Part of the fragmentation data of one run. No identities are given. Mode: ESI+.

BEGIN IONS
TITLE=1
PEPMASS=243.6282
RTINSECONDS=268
163.0620 4
166.0754 4
169.0886 4
181.0869 6
182.0954 36
183.1020 100
184.1052 17
196.1114 13
197.1178 41
198.1224 9
END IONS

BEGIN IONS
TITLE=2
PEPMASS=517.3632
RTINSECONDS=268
129.1013 13
130.0858 7
147.1153 19
182.0956 23
183.1017 40
196.1131 13
197.1181 27
210.1278 36
211.0968 9
211.1336 90
212.1373 11
227.1312 11
325.2528 11
517.3640 100
END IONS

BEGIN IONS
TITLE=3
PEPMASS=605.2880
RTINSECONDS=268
183.1012 5
210.0919 19
210.1271 8
211.0971 100
211.1334 41
212.1010 15
212.1356 3
230.1552 4
235.1346 4
END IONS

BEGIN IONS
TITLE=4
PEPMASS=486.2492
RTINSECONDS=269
196.1117 52
197.1181 100
198.1212 20
END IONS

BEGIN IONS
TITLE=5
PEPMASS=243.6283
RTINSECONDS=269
146.0596 4
147.0440 4
163.0631 3
165.0694 4
166.0756 5
169.0880 5
180.0797 4
181.0863 7
182.0963 64
183.1019 100
184.1056 15
196.1119 17
197.1176 39
198.1227 11
END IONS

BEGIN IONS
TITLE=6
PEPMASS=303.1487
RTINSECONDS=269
119.0726 3
120.0809 5
182.0925 4
183.1005 12
195.0995 4
196.1115 29
197.1178 100
198.1224 17
210.1268 18
211.0979 13
211.1332 52
212.1382 20
230.1526 11
286.1622 3
END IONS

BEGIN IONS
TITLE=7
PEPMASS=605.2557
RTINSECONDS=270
183.1022 6
210.0908 19
211.0975 100
211.1336 9
212.1006 17
235.1339 4
440.2426 3
END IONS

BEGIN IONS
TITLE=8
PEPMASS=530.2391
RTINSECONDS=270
182.0957 12
183.1026 30
184.0866 7
224.1065 35
225.1129 100
226.1158 14
END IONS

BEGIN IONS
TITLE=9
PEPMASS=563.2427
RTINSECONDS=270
182.0957 15
183.1024 100
184.1053 16
END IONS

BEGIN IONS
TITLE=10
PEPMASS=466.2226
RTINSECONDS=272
182.0956 14
183.1026 31
184.1063 6
196.1117 21
197.1183 100
198.1220 13
466.2245 5
END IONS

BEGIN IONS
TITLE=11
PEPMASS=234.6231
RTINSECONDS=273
91.0481 11
99.0613 5
116.0482 6
144.0429 10
166.0734 14
172.0395 15
181.0878 10
182.0956 35
183.1016 100
184.1056 9
196.1122 22
197.1184 81
198.1240 6
200.1055 8
END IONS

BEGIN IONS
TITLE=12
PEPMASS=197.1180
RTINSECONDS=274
153.0699 11
154.0766 25
155.0834 62
156.0860 7
165.0698 6
166.0742 8
168.0893 5
180.0794 7
181.0876 36
182.0938 59
183.0962 9
194.0968 4
195.1029 14
197.1179 100
END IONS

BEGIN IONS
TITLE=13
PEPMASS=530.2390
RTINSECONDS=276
182.0965 8
183.1028 30
184.0906 11
197.1155 15
199.0962 4
224.1066 30
225.1131 100
226.1168 14
241.1065 4
272.1260 5
END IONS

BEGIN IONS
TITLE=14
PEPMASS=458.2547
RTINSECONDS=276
182.0988 6
183.1017 16
184.1031 4
196.1124 20
197.1181 100
198.1209 13
END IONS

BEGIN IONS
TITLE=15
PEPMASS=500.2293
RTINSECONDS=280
183.1025 8
184.0869 5
210.0913 22
211.0975 100
212.1008 14
END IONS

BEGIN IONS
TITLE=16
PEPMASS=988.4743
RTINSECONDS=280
210.0921 31
211.0977 100
212.1024 14
373.2755 3
499.2230 6
500.2296 22
501.2313 6
END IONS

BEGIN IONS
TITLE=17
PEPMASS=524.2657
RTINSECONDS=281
220.1103 9
234.1280 23
235.1342 100
236.1401 33
237.1443 6
524.2656 66
END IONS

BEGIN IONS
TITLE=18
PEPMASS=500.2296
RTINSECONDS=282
196.1126 5
197.1185 30
198.1224 5
210.0917 7
210.1278 13
211.0976 22
211.1343 100
212.1014 3
212.1373 15
END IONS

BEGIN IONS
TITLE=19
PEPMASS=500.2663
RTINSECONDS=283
196.1122 14
197.1186 49
198.1222 8
210.1281 33
211.1346 100
212.1377 25
485.2425 3
500.2661 33
END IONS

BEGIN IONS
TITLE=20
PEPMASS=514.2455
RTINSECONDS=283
182.0965 6
183.1029 27
184.0873 7
224.1073 19
225.1135 100
226.1167 15
END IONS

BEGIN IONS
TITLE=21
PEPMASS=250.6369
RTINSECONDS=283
163.0610 3
182.0957 6
183.1036 4
196.1116 28
197.1186 100
198.1218 17
211.1343 10
END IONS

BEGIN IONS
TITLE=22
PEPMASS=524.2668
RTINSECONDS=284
183.1037 7
197.1209 6
220.1091 10
225.1134 10
233.1182 7
234.1272 54
235.1348 100
236.1397 27
237.1430 4
396.1835 21
397.1848 9
424.1786 7
522.2495 22
524.2664 55
END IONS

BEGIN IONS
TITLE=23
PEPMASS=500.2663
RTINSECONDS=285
196.1123 21
197.1186 51
198.1219 7
210.0921 7
210.1281 34
211.0981 39
211.1342 100
212.1012 5
212.1379 15
500.2658 21
END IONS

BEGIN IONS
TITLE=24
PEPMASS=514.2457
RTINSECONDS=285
182.0965 13
183.1025 30
184.0871 7
224.1079 30
225.1137 100
226.1169 13
END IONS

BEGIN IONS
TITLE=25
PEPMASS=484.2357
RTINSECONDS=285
196.1123 22
197.1184 100
198.1219 13
END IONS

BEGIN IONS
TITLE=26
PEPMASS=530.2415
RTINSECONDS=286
182.0964 12
183.1035 35
184.0867 7
196.1126 18
197.1180 21
199.0983 8
211.0975 6
224.1072 42
225.1138 100
226.1182 18
241.1096 11
END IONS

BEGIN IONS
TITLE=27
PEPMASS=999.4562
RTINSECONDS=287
196.1139 8
197.1192 47
198.1236 6
210.0919 34
211.0979 100
212.1014 17
225.1147 8
482.2187 21
483.2219 5
499.2239 9
500.2305 38
501.2330 15
508.2353 5
522.2163 5
END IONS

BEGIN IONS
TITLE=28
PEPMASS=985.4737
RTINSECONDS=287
196.1120 19
197.1190 100
198.1221 15
210.0928 24
211.0978 69
212.1003 9
225.1112 6
481.2189 7
482.2185 15
488.2984 17
499.2312 7
500.2291 30
501.2315 13
502.2431 8
END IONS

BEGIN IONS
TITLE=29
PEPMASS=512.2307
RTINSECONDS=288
182.0967 12
183.1032 33
184.0873 6
184.1037 5
224.1076 31
225.1141 100
226.1175 13
413.2676 5
END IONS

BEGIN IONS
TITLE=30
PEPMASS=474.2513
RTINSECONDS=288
182.0968 13
183.1031 100
184.1065 18
END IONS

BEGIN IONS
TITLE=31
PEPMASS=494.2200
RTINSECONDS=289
182.0948 8
183.1027 23
184.1037 5
196.1145 11
197.1187 24
210.0912 11
210.1285 100
211.0980 7
211.1342 89
224.1043 7
225.1138 26
411.2184 4
447.2468 7
465.2561 5
END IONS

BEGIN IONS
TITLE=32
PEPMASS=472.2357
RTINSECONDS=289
182.0969 16
183.1030 100
184.1063 13
END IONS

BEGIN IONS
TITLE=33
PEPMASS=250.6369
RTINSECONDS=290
98.0547 31
99.0605 4
106.0707 13
163.0644 3
166.0766 4
172.0400 7
183.1039 6
196.1123 36
197.1184 100
198.1233 16
210.1286 8
211.1343 22
212.1389 7
214.1215 5
END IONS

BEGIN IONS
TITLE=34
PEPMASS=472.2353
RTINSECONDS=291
182.0968 18
183.1029 100
184.1061 14
END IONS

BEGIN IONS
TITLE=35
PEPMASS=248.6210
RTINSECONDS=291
98.0552 25
106.0718 12
166.0750 10
172.0393 7
181.0865 10
182.0941 11
183.1033 23
196.1113 31
197.1181 100
198.1236 14
210.1277 13
211.1336 20
214.1235 6
226.1224 7
END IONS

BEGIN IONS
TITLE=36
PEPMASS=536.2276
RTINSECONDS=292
182.0961 9
183.1047 29
184.1060 9
196.1142 22
197.1181 57
211.1356 11
225.1139 19
226.1198 9
229.0887 15
234.1276 10
235.1340 12
263.0599 26
534.3227 15
536.2285 100
END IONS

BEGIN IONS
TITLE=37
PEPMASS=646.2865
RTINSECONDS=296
196.1118 17
197.1178 100
198.1213 16
470.2543 16
471.2558 4
END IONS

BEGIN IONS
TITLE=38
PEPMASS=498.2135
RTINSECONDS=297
183.1028 10
184.0865 5
210.0912 21
211.0972 100
211.1333 7
212.1002 11
END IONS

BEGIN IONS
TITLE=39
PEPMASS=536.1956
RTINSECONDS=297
181.0865 3
197.1177 7
262.0533 19
263.0592 100
264.0624 16
265.0563 4
END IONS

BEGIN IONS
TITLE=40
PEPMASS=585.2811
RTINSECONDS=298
182.0961 18
183.1023 100
184.1050 15
210.0906 3
211.0956 5
311.1386 4
312.1439 16
315.1167 9
316.1233 5
568.2579 3
END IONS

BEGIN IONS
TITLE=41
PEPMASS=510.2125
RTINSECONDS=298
182.0948 6
183.0800 14
183.1018 15
184.0852 16
224.1065 74
225.1124 100
226.1174 9
447.2420 4
465.2529 6
483.2645 4
END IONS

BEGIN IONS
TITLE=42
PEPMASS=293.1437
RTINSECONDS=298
107.1035 5
117.0700 5
142.9998 5
166.0812 5
182.0960 35
183.1023 100
184.1037 18
200.0644 5
209.0813 8
214.0686 14
215.0752 23
224.1077 7
255.0865 6
271.0955 5
END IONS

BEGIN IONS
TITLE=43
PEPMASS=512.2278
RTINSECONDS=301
182.0957 8
183.1021 31
184.0869 9
224.1062 29
225.1127 100
226.1162 12
END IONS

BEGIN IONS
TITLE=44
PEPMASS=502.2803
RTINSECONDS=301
196.1115 4
197.1181 28
198.1216 6
210.1275 8
211.1336 100
212.1367 21
500.2650 8
502.2794 3
END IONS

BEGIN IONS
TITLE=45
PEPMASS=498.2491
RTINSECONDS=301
196.1113 4
197.1179 23
210.1272 15
211.1334 100
212.1371 13
END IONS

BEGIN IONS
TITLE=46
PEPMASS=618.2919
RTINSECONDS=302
182.0964 13
183.1020 84
206.0964 13
207.1025 100
208.1051 20
225.1131 74
226.1160 12
249.1143 13
309.1358 16
345.1544 27
477.9869 13
498.2494 13
540.0064 39
558.0184 13
END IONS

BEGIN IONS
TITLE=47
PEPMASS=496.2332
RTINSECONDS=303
196.1121 15
197.1182 24
210.1272 52
211.1335 100
212.1383 5
END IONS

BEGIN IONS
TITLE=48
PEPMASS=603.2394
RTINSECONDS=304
183.1011 13
184.1030 4
196.1121 5
197.1173 5
208.0759 13
209.0819 100
210.0858 16
211.1325 5
263.0560 3
289.1524 3
328.1148 15
329.1237 53
330.1285 12
END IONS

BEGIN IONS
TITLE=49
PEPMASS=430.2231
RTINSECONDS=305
182.0962 19
183.1022 100
184.1052 12
END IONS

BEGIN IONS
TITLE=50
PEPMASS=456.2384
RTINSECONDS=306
182.0960 14
183.1021 100
184.1053 16
END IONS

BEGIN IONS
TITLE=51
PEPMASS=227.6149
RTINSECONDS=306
130.0636 7
156.0449 7
166.0762 37
167.0914 7
168.0781 8
174.0529 5
180.0836 5
181.0853 8
182.0959 21
183.1029 100
184.1065 26
199.0740 29
200.0761 10
226.0869 6
END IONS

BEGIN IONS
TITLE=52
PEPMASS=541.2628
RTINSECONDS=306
162.1109 12
183.1022 30
184.1065 18
220.1109 9
234.1272 33
235.1339 100
236.1402 45
253.1426 8
397.1915 12
398.1951 27
399.1997 8
426.1928 8
539.2542 10
541.2611 13
END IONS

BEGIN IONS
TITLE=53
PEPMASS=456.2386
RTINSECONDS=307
182.0962 18
183.1022 100
184.1059 14
END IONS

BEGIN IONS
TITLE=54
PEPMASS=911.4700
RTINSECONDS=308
182.0968 17
183.1019 100
184.1045 11
END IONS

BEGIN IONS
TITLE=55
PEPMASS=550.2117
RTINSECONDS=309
194.0961 6
195.1025 56
196.1097 60
197.1127 10
276.0680 11
277.0747 100
278.0780 13
279.0725 6
END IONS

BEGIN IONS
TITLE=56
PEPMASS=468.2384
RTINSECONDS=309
146.0589 8
164.0718 6
182.0965 3
183.1023 4
194.0960 12
195.1021 100
196.1060 16
198.0907 36
199.0975 50
274.1429 23
468.2356 5
END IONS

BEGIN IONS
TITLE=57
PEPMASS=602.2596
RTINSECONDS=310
195.1016 7
197.1165 3
199.0979 4
210.0882 4
251.0922 4
328.1207 19
329.1246 100
330.1246 15
END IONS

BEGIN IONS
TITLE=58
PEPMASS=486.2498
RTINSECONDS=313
183.1024 4
196.1117 14
197.1180 100
198.1215 14
END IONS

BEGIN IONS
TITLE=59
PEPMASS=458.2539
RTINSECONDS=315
182.0960 20
183.1020 100
184.1057 14
END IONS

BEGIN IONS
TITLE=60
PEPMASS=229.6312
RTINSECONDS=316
120.0827 4
154.0721 4
165.0676 12
166.0762 28
167.0783 10
168.0809 8
169.0652 7
180.0839 6
181.0871 9
182.0950 32
183.1015 100
184.1082 18
198.0658 8
199.0751 49
END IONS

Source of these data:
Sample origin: Mus musculus
Mass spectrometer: impact
Extract: methanol-water (1:1)
Health: healthy
Method: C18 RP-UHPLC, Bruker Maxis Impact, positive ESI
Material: caecum tissue
Title: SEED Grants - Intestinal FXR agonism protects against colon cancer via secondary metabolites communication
